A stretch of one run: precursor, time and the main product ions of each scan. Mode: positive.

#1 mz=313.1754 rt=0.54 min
269.149 999
313.175 841
209.127 369
251.138 342
253.154 290
165.138 289
191.118 151
270.152 131
191.154 97
251.173 89

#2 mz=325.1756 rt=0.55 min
325.175 999
251.102 928
265.153 557
264.122 470
132.080 367
120.080 354
205.097 288
292.117 266
145.075 179
161.068 160

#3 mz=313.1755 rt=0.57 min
269.149 999
313.176 859
209.128 407
251.139 345
253.154 334
165.138 311
191.118 163
270.152 141
163.122 114
251.173 84

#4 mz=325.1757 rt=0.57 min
325.176 999
251.102 828
265.154 598
264.123 377
120.081 368
132.080 300
205.097 254
292.118 238
145.075 166
159.092 160

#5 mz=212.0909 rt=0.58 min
151.122 999
122.083 122
152.126 119
121.076 101
128.070 59
110.060 53
100.076 40
98.059 37
165.140 22
123.089 21

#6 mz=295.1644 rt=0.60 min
295.165 999
235.144 272
149.107 55
120.080 45
234.136 45
236.147 42
134.095 28
221.127 27
217.132 27
265.153 26

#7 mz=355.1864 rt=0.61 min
355.185 999
251.102 697
339.191 494
279.170 229
151.122 229
205.097 200
325.176 179
211.143 171
221.091 135
265.153 122

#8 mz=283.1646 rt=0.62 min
223.143 999
283.165 812
137.107 659
136.075 267
167.081 198
197.128 163
225.123 145
224.146 138
267.133 135
166.073 118

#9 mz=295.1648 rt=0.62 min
295.165 999
235.144 304
149.107 55
234.135 49
236.147 43
221.127 34
120.080 28
217.133 27
209.127 27
265.156 27

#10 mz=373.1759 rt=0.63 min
121.064 999
253.119 188
373.174 122
122.069 76
103.054 72
211.143 59
93.070 39
255.133 29
371.167 24
212.092 23

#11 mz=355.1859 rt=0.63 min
355.186 999
339.190 735
251.101 517
211.142 321
151.122 313
279.170 295
205.096 224
221.090 148
159.091 128
265.155 125

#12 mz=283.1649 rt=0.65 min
223.143 999
283.165 819
137.107 658
136.075 284
197.129 129
224.147 100
167.081 86
180.100 84
120.080 70
267.133 65

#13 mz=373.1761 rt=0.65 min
121.064 999
253.118 178
373.175 112
122.068 88
103.054 68
211.143 64
93.070 34
216.123 25
357.147 24
151.123 24

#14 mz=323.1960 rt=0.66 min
323.197 999
253.118 485
175.086 167
205.097 150
235.108 123
159.092 116
193.096 111
254.121 74
265.154 65
147.092 57

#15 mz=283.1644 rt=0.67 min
223.144 999
283.165 767
137.107 712
136.076 292
197.127 153
224.147 131
180.101 71
138.110 61
120.080 53
119.049 52

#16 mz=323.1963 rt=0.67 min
323.196 999
253.118 511
175.086 145
205.097 126
235.108 125
159.091 115
217.097 75
193.096 68
254.120 67
189.102 62

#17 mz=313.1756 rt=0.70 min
269.149 999
151.086 785
313.175 736
209.129 412
165.138 382
253.154 378
255.133 355
251.139 330
180.088 240
191.118 191

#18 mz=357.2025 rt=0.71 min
357.202 999
339.191 891
151.123 445
279.170 321
211.143 316
297.127 187
340.194 152
355.188 130
244.127 109
267.097 82

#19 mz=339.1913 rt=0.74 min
339.192 999
279.170 574
251.103 331
203.080 175
262.108 106
283.128 103
221.094 100
280.172 89
233.093 77
191.083 77

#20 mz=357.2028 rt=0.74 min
357.203 999
339.192 750
279.170 314
211.144 292
151.122 283
340.193 171
297.126 145
355.185 110
249.083 94
185.071 88

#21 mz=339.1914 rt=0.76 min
339.191 999
279.170 595
251.102 320
203.081 126
280.172 121
233.091 116
205.096 106
221.094 96
157.076 94
283.127 82

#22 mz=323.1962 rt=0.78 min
323.196 999
253.118 483
175.086 114
235.107 113
159.091 95
205.096 95
189.102 70
147.091 70
193.096 66
254.121 50

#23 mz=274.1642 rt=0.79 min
140.106 999
122.096 624
274.164 498
123.079 194
192.098 177
198.111 164
98.097 127
182.080 112
150.091 109
138.091 101

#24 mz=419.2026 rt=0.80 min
311.161 999
312.164 192
401.193 180
341.172 165
251.138 149
419.203 137
365.169 108
383.179 69
309.145 63
136.074 63

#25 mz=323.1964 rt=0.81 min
323.196 999
253.118 569
175.086 140
235.107 126
205.097 119
159.091 109
189.101 91
193.096 85
254.122 74
147.091 70

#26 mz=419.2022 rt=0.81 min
311.160 999
312.162 176
401.191 165
341.169 161
251.138 158
419.203 122
365.172 104
197.092 88
137.072 67
136.075 65

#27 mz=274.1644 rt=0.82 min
140.107 999
274.164 617
122.096 509
123.081 225
182.079 163
198.110 125
136.075 113
180.102 102
98.096 101
192.099 86

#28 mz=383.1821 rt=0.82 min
251.102 999
383.179 686
205.097 327
159.091 198
253.120 130
145.076 128
187.085 117
252.106 114
129.101 110
136.074 90

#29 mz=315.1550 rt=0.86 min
167.081 999
138.078 273
151.086 203
149.071 188
315.155 152
121.076 109
123.055 85
168.084 79
255.133 71
131.060 59

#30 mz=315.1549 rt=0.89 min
167.081 999
138.078 260
149.070 193
123.055 98
121.076 94
168.084 81
131.060 59
120.068 56
107.060 49
315.150 48

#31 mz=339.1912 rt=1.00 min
339.191 999
251.102 930
279.170 582
205.097 200
159.091 138
145.076 136
187.086 134
233.091 123
252.108 105
280.174 97

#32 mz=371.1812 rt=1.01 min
371.181 999
353.171 472
311.160 388
339.190 352
293.148 261
295.165 162
279.169 140
211.143 110
151.123 86
312.162 80

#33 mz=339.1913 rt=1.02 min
339.191 999
251.102 772
279.170 505
205.096 228
159.091 147
233.092 133
145.076 128
187.087 106
252.106 106
151.122 95

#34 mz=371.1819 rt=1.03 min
371.181 999
353.170 496
339.190 406
311.160 356
293.149 198
295.166 180
279.169 163
354.174 88
340.192 71
151.123 70

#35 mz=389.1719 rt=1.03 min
121.064 999
251.102 250
230.138 195
389.172 179
387.182 83
122.068 79
371.182 75
324.144 75
357.149 66
355.184 64

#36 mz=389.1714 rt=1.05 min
121.064 999
230.137 459
251.103 296
389.175 223
307.167 115
357.148 107
355.187 107
122.066 96
371.177 95
167.082 92

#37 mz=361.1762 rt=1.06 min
361.175 999
197.129 853
137.107 371
123.044 310
147.044 252
301.155 252
119.050 176
270.087 153
165.055 116
198.127 100

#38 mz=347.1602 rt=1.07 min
287.139 999
347.161 977
201.102 633
136.075 579
288.143 232
261.123 198
331.127 195
202.106 131
188.072 130
130.064 127

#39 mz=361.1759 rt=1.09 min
361.175 999
197.128 735
137.107 437
123.044 309
301.154 273
119.049 168
147.044 153
270.089 142
165.054 106
198.132 70

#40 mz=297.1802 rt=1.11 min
136.062 999
297.180 439
237.159 423
151.123 293
137.063 78
211.144 69
164.093 69
238.162 66
87.043 39
119.036 37

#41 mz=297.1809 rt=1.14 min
136.061 999
237.159 495
297.180 417
151.122 315
211.143 86
238.161 69
137.063 41
164.093 33
152.125 24
122.083 22

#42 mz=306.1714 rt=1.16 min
129.102 999
84.081 560
117.054 241
103.040 194
120.082 140
186.124 136
240.134 122
212.127 119
136.076 107
131.071 100

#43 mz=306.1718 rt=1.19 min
129.102 999
84.081 373
103.039 325
120.080 171
117.055 163
240.133 141
84.045 129
186.124 101
86.096 96
212.132 94

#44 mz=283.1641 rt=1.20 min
223.143 999
283.163 630
151.124 101
149.071 92
224.148 88
167.081 67
108.066 63
265.154 54
205.132 54
209.095 51

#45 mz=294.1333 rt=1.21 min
237.159 999
151.123 697
248.127 312
130.065 202
211.145 143
136.062 137
120.080 133
132.081 122
119.072 112
103.054 100

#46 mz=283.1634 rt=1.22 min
223.144 999
283.164 727
149.070 123
151.123 114
224.146 111
108.067 79
167.081 43
209.095 40
120.082 35
195.114 32

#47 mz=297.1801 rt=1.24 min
237.159 999
297.180 895
151.122 612
211.143 132
238.162 120
152.126 71
136.062 46
87.044 37
122.084 27
167.080 24

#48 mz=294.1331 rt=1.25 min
237.159 999
151.122 758
248.127 143
211.144 117
130.066 90
238.161 72
120.079 67
132.080 65
122.084 51
119.073 46

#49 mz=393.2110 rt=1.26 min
230.139 999
307.165 280
212.126 186
355.185 160
231.143 135
164.106 89
304.236 65
356.185 54
309.183 52
170.081 52

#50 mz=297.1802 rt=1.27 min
237.159 999
297.181 847
151.122 666
211.143 152
238.162 99
167.081 48
152.125 47
239.139 41
87.044 36
122.083 27

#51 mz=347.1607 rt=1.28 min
303.133 999
347.161 925
243.112 350
285.122 293
199.123 292
287.142 280
197.105 141
285.157 129
225.099 111
304.133 103

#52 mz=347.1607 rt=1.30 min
303.134 999
347.160 904
199.122 336
285.122 284
243.112 272
287.139 223
225.103 189
304.135 145
197.106 88
225.137 87

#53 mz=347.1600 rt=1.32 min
347.161 999
303.133 793
243.113 438
199.123 331
287.139 315
285.123 273
225.101 133
304.137 130
197.108 124
225.139 120

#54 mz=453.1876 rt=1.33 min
345.143 999
435.175 202
346.147 186
453.187 149
375.155 143
285.124 141
399.153 95
110.071 90
131.048 57
417.166 57

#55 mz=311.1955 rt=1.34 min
311.196 999
309.180 493
135.092 226
149.105 122
249.160 104
179.118 90
150.116 85
168.066 64
225.158 62
251.172 51

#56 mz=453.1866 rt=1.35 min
345.144 999
346.150 244
375.154 204
435.176 164
285.123 143
453.187 118
417.166 92
110.071 84
399.154 79
197.092 74

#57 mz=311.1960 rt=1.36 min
311.196 999
309.180 238
135.091 173
179.117 130
150.113 93
149.106 84
182.104 76
210.113 76
177.140 67
225.160 53

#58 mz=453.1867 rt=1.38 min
345.144 999
375.155 225
346.149 219
285.122 191
435.176 156
399.154 132
453.186 89
197.092 83
417.167 80
245.123 53

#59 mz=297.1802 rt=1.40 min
237.159 999
297.181 830
151.123 743
167.081 226
211.144 154
281.149 139
238.162 137
239.137 130
125.071 99
185.091 98

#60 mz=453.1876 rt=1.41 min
345.145 999
346.147 253
435.175 148
285.124 144
375.155 138
453.187 90
399.157 89
417.167 69
110.072 50
371.165 49

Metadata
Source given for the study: food metagenome
Instrument: maXis
Sample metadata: food description: potato puree; method: C18 RP-UHPLC, positive mode LC-MS/MS, Bruker maXis Impact; material: White_potato_from_fresh_mashed_made_with_milk; extract: ethanol
Data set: GFOP - Food - Plate22 grain complex
